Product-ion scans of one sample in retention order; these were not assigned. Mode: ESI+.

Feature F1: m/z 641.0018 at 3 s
strong (>30%): 602.0218
medium (5-30%): 582.0117

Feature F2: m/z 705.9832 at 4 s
strong (>30%): 644.0092 705.9808
medium (5-30%): 582.0228 602.0230 645.0190
weak (<5%): 603.0342

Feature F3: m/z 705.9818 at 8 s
strong (>30%): 644.0098 705.9760
medium (5-30%): 602.0187 645.0057 685.9645
weak (<5%): 158.9630

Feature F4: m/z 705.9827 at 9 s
strong (>30%): 644.0114 705.9827
medium (5-30%): 84.9582 602.0272 645.0177

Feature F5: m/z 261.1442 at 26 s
strong (>30%): 84.0803 86.0966 100.0220 130.0873 200.1276
medium (5-30%): 84.0450 88.0391 110.0954 114.0548 116.0704 121.0796 127.0497 129.1028 130.0495 131.0588 132.1013 132.9588 136.0737 146.0276 146.0630 148.0598 149.0637 156.1018 158.0614 173.1292 182.1178 228.1237 259.1248

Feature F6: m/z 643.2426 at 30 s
strong (>30%): 643.2424
medium (5-30%): 423.1463
weak (<5%): 143.0694 152.0575 185.0817 243.0867 321.1068 330.1073 333.0664 393.0822 405.1389 424.1519 425.1566 463.1783 464.1811 481.1898 482.1976 523.1984 583.2188 625.2294

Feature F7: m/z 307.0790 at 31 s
strong (>30%): 136.0614 152.0565
medium (5-30%): 97.0286 135.0300 153.0419 259.1434
weak (<5%): 110.0347 137.0624

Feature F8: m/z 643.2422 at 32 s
strong (>30%): 643.2416
medium (5-30%): 423.1485
weak (<5%): 113.0580 143.0692 182.0808 185.0812 240.0765 243.0820 330.1075 331.1164 333.0598 351.0717 393.0830 393.1357 395.1229 405.1407 407.1546 408.1550 424.1541 425.1626 463.1793 464.1773 481.1895 583.2211 625.2285

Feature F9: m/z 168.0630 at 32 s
strong (>30%): 103.0541 120.0807
medium (5-30%): 77.0388 91.0541 93.0698 104.0576 121.0838
weak (<5%): 79.0541

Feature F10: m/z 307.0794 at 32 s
strong (>30%): 136.0616 152.0564
medium (5-30%): 84.0804 97.0276 110.0354 120.0793 135.0299 137.0641 153.0414 153.0572
weak (<5%): 110.0706 259.1443

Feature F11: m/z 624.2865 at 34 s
strong (>30%): 622.0287
medium (5-30%): 120.0807 166.0862 540.0065
weak (<5%): 143.0701 477.9904

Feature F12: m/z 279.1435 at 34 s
strong (>30%): 120.0807
medium (5-30%): 84.0807 85.0288 97.0284 103.0541 113.0599 130.0879 143.0717 185.0834 202.0704 204.0880 214.0734 232.0817
weak (<5%): 70.0657 121.0852 129.1042 146.0591 151.0614 155.0725 188.0564 260.0736 277.1256

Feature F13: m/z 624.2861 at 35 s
strong (>30%): 622.0287
medium (5-30%): 120.0806 143.0699 166.0861 540.0062
weak (<5%): 185.0807

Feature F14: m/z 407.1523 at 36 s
strong (>30%): 120.0805 407.1519
medium (5-30%): 127.0508 166.0861 347.1300 389.1416
weak (<5%): 84.0814 121.0840 215.1370

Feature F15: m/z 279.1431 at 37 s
strong (>30%): 85.0284 97.0283 113.0588 120.0801 150.0775 204.0868 232.0851
medium (5-30%): 70.0657 84.0808 87.0435 101.0597 117.0537 127.0377 130.0664 134.0965 137.0428 137.0759 143.0701 151.0629 158.0620 175.0859 180.0633 182.0781 185.0810 202.0702 214.0732 215.0775 277.1250

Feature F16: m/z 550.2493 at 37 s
strong (>30%): 120.0807 166.0859
medium (5-30%): 103.0541 121.0840 149.0598 155.0693 167.0902 407.1500 481.1894
weak (<5%): 131.0497 141.0533

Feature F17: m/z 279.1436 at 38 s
strong (>30%): 97.0284 113.0610 120.0814 150.0790 182.0787
medium (5-30%): 70.0648 84.0803 85.0279 86.0973 87.0449 103.0380 121.0830 127.0388 128.1057 130.0627 136.0746 137.0445 143.0692 151.0626 172.0754 180.0644 185.0869 204.0881 214.0727 232.0820 235.1806 261.0872 277.1230

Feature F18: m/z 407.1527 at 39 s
strong (>30%): 407.1528
medium (5-30%): 86.0966 120.0806 166.0857 253.0661 347.1314 389.1417
weak (<5%): 72.0811 84.0818 127.0509 129.1040 132.1041 141.1007 155.1161 159.0309 164.0735 168.0527 169.0627 177.0432 187.1090 197.1265 203.0557 217.0673 231.0769 247.0489 256.1277 265.0634 348.1381

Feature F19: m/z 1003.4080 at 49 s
strong (>30%): 143.0705 185.0801 203.0914 221.1013
medium (5-30%): 97.0283 113.0595 127.0393 144.0734 145.0487 155.0696 163.0597 173.0795 204.0939 222.1038 279.1465 325.1110 383.1545

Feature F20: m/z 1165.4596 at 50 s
strong (>30%): 143.0699 203.0912 221.1015
medium (5-30%): 97.0285 127.0384 144.0739 145.0495 163.0596 185.0821 204.0933 222.1048 279.1427 325.1135 383.1551 441.1969
weak (<5%): 85.0280 117.0543 173.0813 326.1181

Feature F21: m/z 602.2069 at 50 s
strong (>30%): 143.0699 220.0600 301.0846 321.1013 411.1310 602.2054
medium (5-30%): 97.0284 127.0396 145.0521 161.0811 185.0795 203.0904 211.0538 240.0734 249.0816 253.0679 292.0784 322.1049 330.1100 337.0803 382.1121 402.1307 421.1026 431.1506 481.1289 492.1587 512.1722 521.1759

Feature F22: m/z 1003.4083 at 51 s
strong (>30%): 143.0698 185.0811 203.0913 221.1028
medium (5-30%): 85.0282 97.0284 113.0603 127.0387 144.0740 145.0501 155.0701 163.0596 173.0815 204.0954 222.1048 279.1436 325.1105 383.1552
weak (<5%): 117.0542 186.0843 441.1935

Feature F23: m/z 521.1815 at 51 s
strong (>30%): 220.0618 240.0756 321.1020 521.1803
medium (5-30%): 81.0341 85.0276 86.0972 97.0292 127.0387 140.0659 166.0542 201.1219 229.0652 231.0717 249.0836 258.0919 277.0848 292.0785 301.0870 319.0709 323.1027 330.1057 331.0755 337.0806 411.1354 431.1467 431.6534 479.1444

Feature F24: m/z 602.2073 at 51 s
strong (>30%): 143.0702 321.1023 411.1355 602.2091
medium (5-30%): 85.0292 97.0296 127.0391 185.0785 211.0543 220.0622 240.0764 249.0796 283.0775 292.0794 301.0861 312.0981 319.0700 322.1057 330.1034 337.0839 350.1228 377.0854 382.1163 402.1269 431.1512 481.1263 512.1754 512.6740

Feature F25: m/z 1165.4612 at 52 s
strong (>30%): 143.0700 203.0914 221.1022
medium (5-30%): 97.0285 144.0739 145.0492 163.0597 173.0815 185.0799 204.0936 222.1046 325.1141 383.1526
weak (<5%): 127.0372 279.1452 326.1178 384.1584 441.1963

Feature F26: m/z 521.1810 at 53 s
strong (>30%): 220.0595 240.0749 301.0872 321.1020 330.1082 521.1829
medium (5-30%): 97.0280 130.0506 140.0674 143.0708 148.0397 185.0828 201.1234 202.0510 211.0559 229.0668 249.0807 259.0518 277.0600 283.0805 292.0805 300.0965 319.0702 337.0818 411.1313 421.1123 431.1471 481.1242

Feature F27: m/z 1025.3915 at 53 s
strong (>30%): 1025.3918
weak (<5%): 143.0714 203.0903 221.1019 371.0647 411.1317 481.1908 521.1764 521.6829 522.1827 555.2246 602.2081 602.7134 643.2333 863.3250

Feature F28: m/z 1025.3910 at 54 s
strong (>30%): 1025.3901
weak (<5%): 113.0615 143.0708 203.0909 221.1002 280.1419 383.1534 431.1605 481.1921 521.1823 521.6772 602.2101 602.7070 643.2422 863.3312

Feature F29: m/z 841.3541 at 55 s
strong (>30%): 143.0704 185.0814 203.0915 221.1010
medium (5-30%): 85.0293 97.0284 113.0605 127.0378 144.0737 145.0487 155.0719 204.0949 279.1449
weak (<5%): 173.0792 186.0824 383.1470

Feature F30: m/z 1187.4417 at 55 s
strong (>30%): 1187.4424
weak (<5%): 203.0949 221.0989 481.1910 555.2328 602.2014 643.2384 863.3312 921.3079 1025.3793

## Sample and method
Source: Homo sapiens
Mass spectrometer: maXis
Study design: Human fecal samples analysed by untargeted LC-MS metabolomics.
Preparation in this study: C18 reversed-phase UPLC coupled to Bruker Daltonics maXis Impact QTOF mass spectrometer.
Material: feces
Method: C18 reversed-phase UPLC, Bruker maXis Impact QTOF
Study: ONR - Human- QTOF
MassIVE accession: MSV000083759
